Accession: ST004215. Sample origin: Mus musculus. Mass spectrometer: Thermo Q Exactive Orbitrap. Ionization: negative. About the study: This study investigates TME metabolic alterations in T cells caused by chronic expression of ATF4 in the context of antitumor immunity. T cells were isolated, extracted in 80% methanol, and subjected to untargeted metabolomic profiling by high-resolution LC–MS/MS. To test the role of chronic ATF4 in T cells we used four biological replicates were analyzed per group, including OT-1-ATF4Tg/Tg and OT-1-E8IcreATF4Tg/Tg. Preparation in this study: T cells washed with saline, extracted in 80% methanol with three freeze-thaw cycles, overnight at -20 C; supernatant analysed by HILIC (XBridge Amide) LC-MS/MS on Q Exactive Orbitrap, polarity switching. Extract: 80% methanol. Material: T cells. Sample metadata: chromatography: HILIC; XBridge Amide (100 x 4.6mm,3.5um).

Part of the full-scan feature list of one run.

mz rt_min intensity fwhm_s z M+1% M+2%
123.0087 15.74 1.7e4 43 - - -
232.0824 15.74 1.7e4 30 - - -
306.0768 15.74 1.7e4 16 - - -
294.9603 15.74 1.6e4 70 - - -
187.0418 15.74 1.6e4 12 - - -
89.0219 15.76 3.0e5 31 - - -
130.0822 15.76 1.8e5 49 - - -
89.0020 15.76 1.5e5 9 - - -
116.0384 15.76 2.3e4 54 - - -
169.0870 15.76 1.6e4 75 - - -
130.0832 15.79 1.5e5 19 - - -
141.0122 15.79 2.4e4 14 - - -
241.1807 15.79 2.3e4 217 - - -
170.0461 15.79 2.2e4 12 - - -
199.0975 15.82 2.0e4 179 - - -
170.0571 15.82 1.7e4 33 - - -
116.0857 15.82 1.7e4 23 - - -
180.0415 15.82 1.7e4 24 - - -
86.0251 15.85 2.8e4 40 - - -
278.9862 15.85 1.6e4 50 - - -
140.0718 15.85 1.6e4 57 - - -
89.0151 15.88 8.6e4 50 - - -
89.0346 15.88 5.8e4 16 - - -
130.0708 15.88 4.8e4 42 - - -
69.0094 15.88 2.0e4 158 - - -
123.9021 15.88 1.7e4 33 - - -
220.8871 15.88 1.6e4 47 - - -
119.0305 15.91 2.8e4 69 - - -
278.9289 15.94 2.8e4 160 - - -
124.0039 15.94 1.9e4 43 - - -
78.9861 15.94 1.8e4 92 - - -
155.0713 15.94 1.6e4 56 - - -
195.1137 15.94 1.6e4 35 - - -
161.0356 15.94 1.6e4 12 - - -
130.0511 15.97 3.2e5 12 - - -
338.9889 15.97 6.2e4 135 - - -
189.0669 15.97 2.0e4 56 - - -
187.0513 15.97 1.8e4 19 - - -
175.0725 15.97 1.7e4 19 - - -
129.9308 16.00 9.6e4 10 - - -
127.0013 16.00 4.2e4 38 - - -
138.0306 16.00 1.9e4 28 - - -
279.2327 16.00 1.6e4 38 - - -
120.0383 16.05 1.6e5 12 - - -
141.0222 16.05 2.9e4 45 - - -
254.9675 16.05 2.8e4 203 - - -
106.0409 16.05 2.4e4 19 - - -
134.8653 16.05 1.7e4 23 - - -
89.0219 16.08 3.8e5 38 - - -
130.0833 16.08 2.2e5 19 - - -
89.0150 16.08 7.7e4 16 - - -
153.0670 16.08 7.5e4 243 - - -
89.0361 16.08 4.9e4 23 - - -
152.0353 16.08 2.3e4 68 - - -
90.0189 16.08 2.2e4 80 - - -
116.0675 16.11 6.5e4 33 - - -
130.1039 16.11 4.5e4 10 - - -
156.0303 16.11 1.9e4 12 - - -
130.0511 16.14 3.0e5 10 - - -
130.0939 16.14 8.4e4 368 - - -
116.0772 16.14 2.9e4 177 - - -
142.9961 16.14 2.5e4 73 - - -
89.0024 16.17 1.4e5 26 - - -
129.0604 16.17 2.6e4 23 - - -
116.0575 16.17 1.8e4 120 - - -
96.9712 16.17 1.7e4 17 - - -
132.0382 16.17 1.7e4 17 - - -
129.9330 16.20 6.2e4 28 - - -
141.0226 16.20 2.9e4 40 - - -
115.9416 16.20 2.0e4 23 - - -
162.0309 16.20 1.6e4 23 - - -
82.0300 16.26 2.1e4 52 - - -
282.2518 16.26 1.8e4 64 - - -
116.0857 16.26 1.6e4 61 - - -
120.0382 16.28 1.6e5 19 - - -
89.0340 16.28 9.2e4 23 - - -
544.6796 16.28 3.8e4 14 2 59 -
574.6917 16.28 2.9e4 14 - - -
232.0824 16.28 1.9e4 26 - - -
130.1272 16.34 7.9e4 47 - - -
159.0662 16.34 5.9e4 466 - - -
149.0471 16.34 4.0e4 181 - - -
116.1051 16.34 2.8e4 71 - - -
169.9917 16.34 1.9e4 40 - - -
236.9182 16.34 1.7e4 35 - - -
160.9494 16.34 1.7e4 64 - - -
116.0679 16.37 6.8e4 33 - - -
192.0665 16.37 3.9e4 315 - - -
92.9280 16.37 3.2e4 229 - - -
131.0659 16.37 2.3e4 23 - - -
170.0822 16.37 2.2e4 75 - - -
173.9575 16.37 1.8e4 23 - - -
388.9445 16.40 3.7e4 68 - - -
158.9701 16.40 2.5e4 155 - - -
199.1704 16.40 1.8e4 45 - - -
175.0613 16.40 1.7e4 36 - - -
156.0303 16.40 1.7e4 38 - - -
152.0645 16.43 2.3e4 127 - - -
78.9862 16.43 1.8e4 10 - - -
180.0415 16.43 1.8e4 26 - - -
176.0565 16.43 1.6e4 30 - - -
152.0465 16.43 1.6e4 59 - - -
89.1135 16.46 1.1e5 10 - - -
116.0676 16.46 7.0e4 33 - - -
130.0710 16.46 3.6e4 26 - - -
128.0304 16.46 3.1e4 288 - - -
158.0611 16.46 2.0e4 122 - - -
130.1036 16.49 4.6e4 23 - - -
89.0149 16.52 7.0e4 21 - - -
89.0335 16.52 5.9e4 16 - - -
124.0515 16.52 2.3e4 127 - - -
211.0723 16.52 1.8e4 120 - - -
89.0184 16.54 4.5e4 21 - - -
207.0508 16.54 2.1e4 156 - - -
260.1612 16.54 1.9e4 14 - - -
89.0472 16.57 1.5e5 45 - - -
89.0344 16.57 7.7e4 10 - - -
156.9977 16.57 3.8e4 14 - - -
120.0383 16.60 1.3e5 12 - - -
89.0336 16.60 7.1e4 12 - - -
131.0844 16.63 6.9e4 12 - - -
293.0283 16.63 6.8e4 31 - - -
115.0512 16.63 6.3e4 470 - - -
158.0458 16.63 3.6e4 295 - - -
127.0764 16.63 2.0e4 73 - - -
123.9021 16.63 1.6e4 21 - - -
295.0254 16.66 3.1e4 26 - - -
128.1874 16.66 2.2e4 56 - - -
118.0299 16.66 1.9e4 36 - - -
132.0567 16.66 1.6e4 42 - - -
220.9709 16.69 4.0e4 26 - - -
141.0556 16.69 1.7e4 19 - - -
131.0349 16.72 2.0e5 69 - - -
250.9814 16.72 1.2e5 45 - - -
252.9784 16.72 4.3e4 47 - - -
195.0774 16.72 1.9e4 80 - - -
130.0511 16.75 3.4e5 40 - - -
89.0018 16.75 1.5e5 28 - - -
130.0469 16.75 8.7e4 33 - - -
173.0819 16.75 6.8e4 495 - - -
171.0663 16.75 5.5e4 477 - - -
185.1183 16.75 3.2e4 107 - - -
61.0203 16.75 2.8e4 64 - - -
116.0383 16.75 2.6e4 246 - - -
201.0879 16.75 2.0e4 64 - - -
135.0662 16.75 1.9e4 38 - - -
116.0792 16.75 1.9e4 99 - - -
123.0087 16.75 1.8e4 114 - - -
130.0924 16.78 2.1e5 432 - - -
94.9719 16.78 3.2e4 151 - - -
108.9018 16.78 3.1e4 95 - - -
124.0490 16.78 2.2e4 215 - - -
184.0380 16.78 2.2e4 16 - - -
127.9966 16.78 2.0e4 54 - - -
124.0039 16.78 1.9e4 29 - - -
163.0149 16.78 1.8e4 49 - - -
82.0300 16.78 1.8e4 47 - - -
89.0145 16.81 7.5e4 22 - - -
151.0236 16.81 2.3e4 271 - - -
129.0666 16.81 1.9e4 14 - - -
187.0419 16.81 1.9e4 21 - - -
213.0880 16.81 1.9e4 104 - - -
213.1494 16.81 1.6e4 38 - - -
89.1128 16.83 2.7e5 7 - - -
130.2431 16.83 1.4e5 9 - - -
151.0400 16.83 9.4e4 482 - - -
116.0676 16.83 7.7e4 48 - - -
129.9330 16.83 5.8e4 21 - - -
116.2029 16.83 5.4e4 43 - - -
143.0541 16.83 4.7e4 357 - - -
229.1556 16.83 4.1e4 12 - - -
99.0450 16.83 3.2e4 389 - - -
150.0311 16.83 2.9e4 257 - - -
85.0661 16.83 2.2e4 28 - - -
131.2288 16.83 2.1e4 14 - - -
129.2095 16.83 2.1e4 21 - - -
119.1711 16.83 2.0e4 45 - - -
201.1131 16.83 1.9e4 24 - - -
134.0175 16.83 1.7e4 42 - - -
141.1926 16.83 1.6e4 24 - - -
214.1447 16.83 1.6e4 30 - - -
94.9252 16.83 1.6e4 10 - - -
89.0345 16.86 6.8e4 7 - - -
115.9416 16.86 1.9e4 10 - - -
212.0905 16.86 1.7e4 31 - - -
156.9976 16.89 4.3e4 28 - - -
209.0809 16.89 2.8e4 21 - - -
158.0612 16.89 2.0e4 26 - - -
130.0510 16.92 3.0e5 7 - - -
271.0812 16.92 5.2e4 24 - - -
130.1051 16.92 4.3e4 10 - - -
131.0822 16.95 1.7e5 26 - - -
127.0011 16.95 3.7e4 21 - - -
247.0367 16.95 2.2e4 29 - - -
150.0395 16.98 3.6e4 293 - - -
128.0315 16.98 2.9e4 59 - - -
231.0629 16.98 2.4e4 28 - - -
132.0567 16.98 1.8e4 9 - - -
196.9942 17.01 5.5e4 245 - - -
145.0699 17.01 4.6e4 413 - - -
